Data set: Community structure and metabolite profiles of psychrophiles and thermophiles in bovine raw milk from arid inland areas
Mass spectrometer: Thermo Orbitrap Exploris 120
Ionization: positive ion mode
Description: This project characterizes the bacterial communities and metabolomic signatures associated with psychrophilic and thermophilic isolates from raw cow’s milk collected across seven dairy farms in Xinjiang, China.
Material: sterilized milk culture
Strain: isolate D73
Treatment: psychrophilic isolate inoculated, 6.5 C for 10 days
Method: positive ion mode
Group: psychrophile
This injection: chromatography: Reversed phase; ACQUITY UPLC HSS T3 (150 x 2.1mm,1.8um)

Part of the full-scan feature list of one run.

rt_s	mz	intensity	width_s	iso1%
214	419.7755	6.0e4	5	-
214	253.4305	5.0e4	6	-
214	280.1860	1.7e5	4	55
216	253.1798	1.7e5	9	-
216	110.5220	8.6e4	20	-
216	310.1139	7.2e4	199	-
216	115.9643	9.1e4	46	-
216	271.1967	8.7e4	3	36
216	310.5747	4.7e4	3	-
216	264.1863	2.9e5	10	-
216	222.1493	5.0e4	19	-
216	369.9072	4.6e4	4	-
217	322.2126	2.3e5	4	-
217	643.4180	6.3e4	4	-
217	850.5437	3.8e5	3	56
217	388.2550	3.1e5	3	-
217	371.2282	7.1e4	3	-
217	277.6821	6.5e4	6	-
217	275.5264	8.6e4	3	-
217	124.0871	3.6e5	10	-
217	296.1988	6.0e4	6	-
217	299.1960	5.6e4	3	-
218	288.9397	1.5e5	7	-
218	436.1457	1.0e5	9	-
218	319.8748	5.0e4	6	-
218	527.3653	2.0e5	13	-
218	274.6913	1.8e5	12	-
218	365.9192	1.3e5	8	56
218	171.0994	8.9e4	4	-
218	290.8587	7.5e4	2	44
218	223.4879	1.5e5	4	67
218	128.9510	9.8e4	63	-
218	447.7889	6.0e4	4	63
219	351.9127	2.1e5	10	33
219	635.3680	2.1e5	3	37
219	298.8616	1.0e5	3	-
219	264.4369	8.5e4	3	-
219	392.2885	7.1e4	31	-
219	122.9643	5.9e4	21	-
219	838.5436	1.5e5	3	41
219	193.1389	6.7e4	3	-
219	281.5237	4.8e4	2	-
219	302.1968	4.7e4	3	-
219	208.8124	1.4e5	2	43
219	274.9420	1.0e5	10	-
219	319.5404	6.9e4	3	-
219	190.0816	5.8e4	3	-
219	202.1079	5.2e4	4	-
220	124.0871	3.6e5	4	-
220	288.6888	1.9e5	7	-
220	384.5828	9.9e4	6	-
220	576.3701	7.2e4	10	35
220	293.1914	1.5e5	3	46
220	536.1664	4.6e4	117	-
220	310.3740	5.5e4	4	-
220	285.1936	1.4e5	3	35
220	125.9865	1.3e5	46	-
220	548.3749	9.5e4	9	61
220	384.9171	8.1e4	4	-
220	576.8718	4.8e4	8	-
221	555.3648	3.7e5	3	36
221	215.1257	3.3e5	9	12
221	299.9462	1.0e5	8	-
221	337.2176	7.4e4	2	34
221	926.5960	6.2e4	3	66
221	527.8668	5.6e4	10	-
221	399.2579	9.5e4	7	64
221	171.1256	8.7e4	2	-
221	274.1876	5.8e4	5	-
221	360.2387	4.7e5	3	19
221	299.6953	1.5e5	9	-
221	338.2038	8.8e4	3	-
221	169.0763	7.7e4	3	-
222	365.2126	7.4e4	5	-
222	193.1438	5.6e4	10	-
222	275.1929	5.1e4	2	-
222	223.1544	1.4e5	4	-
222	375.2479	1.4e5	7	-
222	281.9384	7.6e4	4	-
222	598.3836	6.9e4	6	57
222	245.1364	6.4e4	6	-
222	318.8685	5.7e4	3	62
222	365.2472	4.9e4	7	-
222	281.4368	4.7e5	7	-
222	267.1807	2.8e5	4	17
222	491.7967	2.2e5	3	59
222	446.2393	1.7e5	3	27
222	289.1628	1.4e5	5	14
222	289.1907	6.2e4	8	-
222	299.2096	4.6e4	2	-
223	284.2072	4.8e4	3	-
223	643.4175	1.4e5	3	38
223	689.5118	4.5e4	2	-
223	124.0871	3.5e5	2	-
224	130.1592	1.7e5	19	-
224	336.2099	5.6e4	4	-
224	299.8679	5.6e4	3	-
224	358.2229	4.4e4	3	-
224	281.6876	2.1e5	7	-
224	561.3649	1.4e5	9	69
